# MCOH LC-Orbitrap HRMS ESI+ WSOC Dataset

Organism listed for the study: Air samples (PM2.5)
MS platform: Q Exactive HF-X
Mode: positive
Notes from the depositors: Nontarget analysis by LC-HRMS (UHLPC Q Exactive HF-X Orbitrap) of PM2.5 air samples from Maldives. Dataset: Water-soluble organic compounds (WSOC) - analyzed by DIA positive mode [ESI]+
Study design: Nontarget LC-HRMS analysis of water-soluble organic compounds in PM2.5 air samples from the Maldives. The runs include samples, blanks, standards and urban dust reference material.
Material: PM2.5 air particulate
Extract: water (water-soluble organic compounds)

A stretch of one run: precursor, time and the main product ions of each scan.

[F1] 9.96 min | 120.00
50.0155 20
51.0233 20
53.0025 13
53.0389 30
55.0182 15
55.0545 53
58.0290 10
58.0654 39
59.0732 28
60.0446 47
65.0387 47
67.0544 52
69.0336 13
69.0700 16
79.0590 68
81.0772 55
85.0715 28
91.0594 100
93.0741 18
94.0694 14
95.0535 29
95.0898 13
96.0487 11
100.0791 20
105.0460 18
105.0711 28
110.0601 16
118.0862 23

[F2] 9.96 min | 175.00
51.0233 19
53.0389 25
55.0545 23
65.0387 41
67.0543 25
69.0700 16
72.0444 26
77.0409 17
79.0590 49
81.0772 49
83.0930 16
91.0594 57
93.0741 41
95.0534 31
95.0898 26
97.0681 18
105.0460 16
105.0711 34
107.0867 100
109.0648 50
119.0492 15
119.0856 15
120.0808 16
121.1012 44
123.0805 19
148.0759 14
149.0962 31
167.1067 15

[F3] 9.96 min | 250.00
53.0389 28
55.0182 14
55.0545 19
59.0606 100
65.0387 36
67.0544 19
71.0492 12
77.0409 23
79.0590 34
81.0772 22
83.0567 13
91.0594 56
93.0741 18
95.0535 40
95.0898 16
97.0681 16
99.0474 19
105.0460 22
105.0711 18
107.0867 29
109.0648 24
111.0441 13
115.0542 29
119.0856 13
121.1012 19
123.0804 19
128.0621 17
149.0962 19

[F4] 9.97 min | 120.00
50.0155 17
51.0233 19
53.0025 11
53.0389 27
55.0182 14
55.0546 49
58.0290 10
58.0654 40
59.0732 25
60.0446 48
62.9292 14
65.0387 50
67.0544 50
69.0336 12
69.0700 16
79.0590 67
81.0773 58
85.0716 23
91.0594 100
93.0742 19
94.0694 18
95.0535 28
95.0898 14
100.0791 20
105.0460 19
105.0711 28
110.0601 14
118.0863 23

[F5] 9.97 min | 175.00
51.0233 23
53.0389 26
55.0546 29
65.0388 48
67.0544 29
69.0700 20
71.0492 16
72.0444 31
77.0409 20
79.0591 52
81.0773 56
83.0931 19
91.0594 65
93.0742 49
95.0535 37
95.0899 30
97.0682 20
105.0460 17
105.0712 39
107.0868 100
109.0649 54
119.0493 16
119.0856 15
120.0809 17
121.1013 41
123.0805 20
138.9928 16
149.0962 32

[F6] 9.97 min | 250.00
53.0389 29
55.0182 16
55.0545 22
59.0606 100
65.0387 41
67.0544 20
77.0409 22
79.0590 38
81.0773 23
83.0567 14
91.0594 61
93.0742 22
95.0535 43
95.0899 16
97.0681 17
99.0474 22
105.0460 21
105.0711 19
107.0868 27
109.0649 25
115.0543 31
119.0856 14
121.0648 14
121.1012 18
123.0804 20
128.0621 17
135.0804 14
149.0962 17

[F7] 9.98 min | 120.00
50.0155 18
51.0233 20
53.0026 13
53.0389 30
55.0182 13
55.0546 54
58.0654 47
59.0732 34
60.0446 49
62.9292 17
65.0387 50
67.0544 50
69.0336 12
69.0700 14
79.0591 69
81.0773 64
85.0716 21
91.0594 100
93.0742 16
94.0694 20
95.0535 28
95.0899 17
96.0488 11
100.0791 17
105.0460 18
105.0712 28
110.0601 15
118.0863 25

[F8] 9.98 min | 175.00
51.0233 31
53.0389 31
55.0546 32
65.0387 54
67.0544 36
69.0700 22
71.0492 18
72.0444 29
77.0409 21
79.0591 58
81.0773 60
83.0931 19
91.0594 76
93.0742 52
95.0535 42
95.0899 35
97.0682 19
105.0460 17
105.0712 43
107.0868 100
109.0649 56
109.1012 17
119.0493 23
119.0856 21
120.0809 21
121.1012 39
123.0805 25
149.0962 27

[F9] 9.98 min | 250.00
51.0233 14
53.0389 28
55.0182 15
55.0546 21
59.0606 100
65.0387 36
67.0544 20
77.0409 19
79.0590 34
81.0773 23
91.0594 55
93.0742 20
95.0535 43
95.0899 17
97.0682 15
99.0475 21
105.0460 18
105.0712 19
107.0868 24
109.0649 24
115.0543 27
119.0856 15
121.0649 14
121.1013 15
123.0805 18
128.0621 16
135.0804 13
149.0962 15

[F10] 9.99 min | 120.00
50.0155 19
51.0233 17
53.0025 11
53.0389 28
55.0182 12
55.0546 52
58.0654 43
59.0732 35
60.0447 51
62.9292 14
65.0387 48
67.0544 55
69.0336 12
69.0700 18
79.0591 69
81.0773 70
85.0716 18
91.0594 100
93.0742 17
94.0694 25
95.0535 28
95.0899 15
96.0488 13
100.0791 17
105.0460 18
105.0711 25
110.0601 14
118.0863 25

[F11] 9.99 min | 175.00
51.0233 35
53.0389 36
55.0546 34
62.9292 24
65.0387 64
67.0544 37
69.0700 26
72.0444 30
79.0590 64
81.0773 71
83.0930 24
91.0594 87
93.0741 58
95.0535 52
95.0899 41
97.0682 24
105.0460 23
105.0712 46
107.0868 100
109.0648 62
119.0492 26
119.0856 25
120.0808 25
121.1012 39
123.0805 30
138.9928 28
148.0758 24
149.0962 28

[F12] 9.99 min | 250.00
53.0389 33
55.0182 16
55.0546 25
59.0606 100
65.0387 46
67.0544 23
71.0492 15
77.0409 25
79.0590 39
81.0773 25
91.0594 65
93.0742 23
95.0535 46
95.0899 19
97.0682 19
99.0475 26
105.0460 22
105.0711 22
107.0868 26
109.0649 25
113.0597 15
115.0543 33
119.0856 15
121.0648 15
121.1012 18
123.0805 22
128.0621 19
149.0962 16
